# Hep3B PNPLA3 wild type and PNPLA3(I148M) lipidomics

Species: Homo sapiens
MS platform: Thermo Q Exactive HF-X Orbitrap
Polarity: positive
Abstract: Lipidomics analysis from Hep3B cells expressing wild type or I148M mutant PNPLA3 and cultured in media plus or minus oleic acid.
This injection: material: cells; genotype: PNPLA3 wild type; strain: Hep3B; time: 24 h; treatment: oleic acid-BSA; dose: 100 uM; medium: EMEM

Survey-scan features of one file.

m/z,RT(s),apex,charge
554.176,207,1.0e6,1
371.101,207,6.5e5,1
369.384,216,1.6e6,1
430.389,221,1.3e6,1
716.551,221,9.3e5,1
672.525,224,1.4e6,1
628.499,228,2.1e6,1
428.373,229,1.1e6,1
353.266,229,6.8e5,1
584.473,232,2.8e6,1
650.439,232,1.4e6,-
540.447,234,3.3e6,1
651.442,234,5.7e5,-
352.246,236,6.7e5,1
524.324,238,1.0e6,-
524.334,238,9.6e5,-
496.421,239,3.6e6,1
527.899,239,7.5e5,-
520.878,239,7.4e5,-
530.379,240,5.7e5,1
562.326,241,9.6e5,1
379.281,243,5.5e6,1
676.454,243,1.8e6,1
738.605,243,1.6e6,1
339.289,243,1.3e6,1
357.300,243,1.1e6,1
504.306,243,1.1e6,1
265.252,243,8.2e5,1
735.574,243,8.1e5,1
761.572,243,7.9e5,1
756.615,243,6.8e5,1
441.252,243,6.3e5,1
374.326,243,5.4e5,1
452.394,243,2.5e6,1
743.560,243,2.1e6,1
341.305,243,7.0e5,1
550.386,245,6.4e6,1
408.368,247,1.8e6,1
391.341,248,9.6e5,1
508.340,250,8.6e5,1
364.342,253,7.4e5,1
430.364,270,1.7e6,1
408.308,270,8.2e5,1
538.387,271,9.5e5,1
228.196,271,9.1e5,1
431.384,271,7.9e5,1
226.180,271,7.6e5,1
508.376,283,1.2e6,1
628.194,295,1.2e6,1
538.387,296,2.0e6,1
510.392,296,1.3e6,1
430.364,299,1.1e6,1
228.196,299,9.8e5,1
431.384,299,6.4e5,1
725.687,307,6.6e5,1
745.656,309,3.9e6,-
747.682,311,1.2e6,-
746.673,314,2.0e6,-
429.210,315,1.7e6,1
284.295,318,2.2e6,1
424.255,323,9.0e5,1
407.228,323,6.0e5,1
723.600,328,4.4e6,1
739.573,328,1.3e6,1
288.922,329,5.8e5,-
352.245,331,5.7e5,-
746.673,333,2.1e6,1
868.645,338,5.5e5,2
450.357,340,1.9e6,-
464.336,341,2.6e6,-
490.389,341,5.5e5,1
819.516,346,4.8e6,1
209.081,346,3.2e6,1
279.159,346,2.9e6,1
520.435,346,1.2e6,1
465.340,346,8.2e5,-
408.310,346,6.9e5,1
435.321,349,5.4e6,1
464.373,349,9.9e5,-
451.361,349,6.2e5,-
393.297,356,1.3e6,1
578.418,360,1.0e6,1
897.667,361,5.3e5,2
552.402,364,1.4e6,1
665.597,370,1.9e6,1
683.608,371,1.8e6,1
747.678,372,1.3e6,1
718.645,372,1.2e6,1
483.408,372,5.5e5,-
745.656,373,7.2e6,1
723.601,373,6.5e6,1
699.603,373,1.6e6,1
759.672,373,6.5e5,1
760.692,373,5.4e5,-
926.688,374,1.0e6,2
739.573,374,9.5e5,-
526.431,375,2.6e6,-
725.687,375,2.0e6,1
438.379,375,9.2e5,1
571.461,375,8.6e5,-
623.803,375,5.7e5,3
367.336,377,1.4e6,1
760.582,380,3.4e6,1
732.550,380,2.8e6,1
734.567,380,1.0e6,-
758.569,380,8.8e5,-
902.817,380,6.8e5,-
401.341,381,1.0e6,1
955.708,383,7.2e5,2
643.150,383,6.9e5,3
702.214,384,1.8e6,1
729.224,384,6.0e5,1
615.487,388,8.4e5,-
527.434,388,7.9e5,-
614.483,392,2.4e6,-
482.405,392,1.8e6,-
759.672,392,8.2e5,-
662.497,392,7.8e5,3
984.729,392,6.7e5,2
745.656,393,7.7e6,1
723.600,393,7.6e6,1
703.628,393,5.3e6,1
658.510,393,2.0e6,1
699.603,393,1.7e6,-
702.536,393,1.4e6,1
739.573,393,1.2e6,1
790.588,393,7.3e5,1
570.457,394,2.6e6,-
725.687,394,1.6e6,1
312.326,397,1.3e6,1
681.845,401,6.9e5,3
1013.750,401,5.8e5,2
536.407,402,5.3e5,1
494.360,405,1.1e6,1
701.192,410,7.1e5,3
463.353,413,1.1e6,-
538.423,415,1.0e6,1
720.543,419,6.2e5,3
858.527,420,6.7e5,1
859.605,420,7.3e5,-
457.271,424,1.2e6,1
441.297,425,4.3e6,1
419.315,425,4.1e6,1
747.678,425,1.5e6,-
464.373,425,1.3e6,1
482.324,425,8.4e5,-
760.692,426,7.1e5,1
729.650,427,1.3e6,1
683.608,428,2.4e6,1
352.246,428,6.1e5,1
665.597,428,2.4e6,1
718.646,428,1.7e6,1
683.656,428,1.2e6,-
700.606,428,8.7e5,-
312.326,428,6.9e5,1
746.667,431,2.6e6,-
338.341,437,2.4e6,1
470.420,437,9.9e5,1
492.402,437,8.3e5,1
360.323,437,6.8e5,1
217.105,441,6.2e5,1
760.583,443,6.0e6,1
732.551,443,4.5e6,1
734.567,443,1.9e6,-
902.817,443,1.6e6,-
758.569,443,1.4e6,-
706.538,443,1.3e6,-
774.563,443,7.4e5,1
524.371,443,6.4e5,-
748.546,443,6.3e5,-
685.620,443,5.3e5,1
297.279,444,2.0e6,1
344.294,445,1.6e6,1
776.232,446,9.9e5,1
385.273,449,7.1e6,1
867.516,449,2.3e6,1
889.498,449,1.2e6,1
747.677,450,1.2e6,1
729.650,450,9.2e5,1
760.692,450,6.8e5,1
745.656,451,6.7e6,1
725.687,453,1.2e6,1
606.449,454,1.5e6,1
564.402,455,7.9e5,1
673.528,456,1.7e6,1
810.527,462,1.6e6,1
311.258,462,8.1e5,1
860.543,465,1.6e6,1
886.559,472,1.4e6,1
836.543,474,2.4e6,1
337.273,474,9.4e5,1
720.516,483,6.7e5,1
778.513,485,6.9e5,1
661.528,487,1.1e6,1
822.565,494,5.5e5,-
676.491,497,1.0e6,1
862.559,497,7.0e5,1
886.559,498,1.4e6,1
798.564,498,1.2e6,1
385.273,498,7.2e5,-
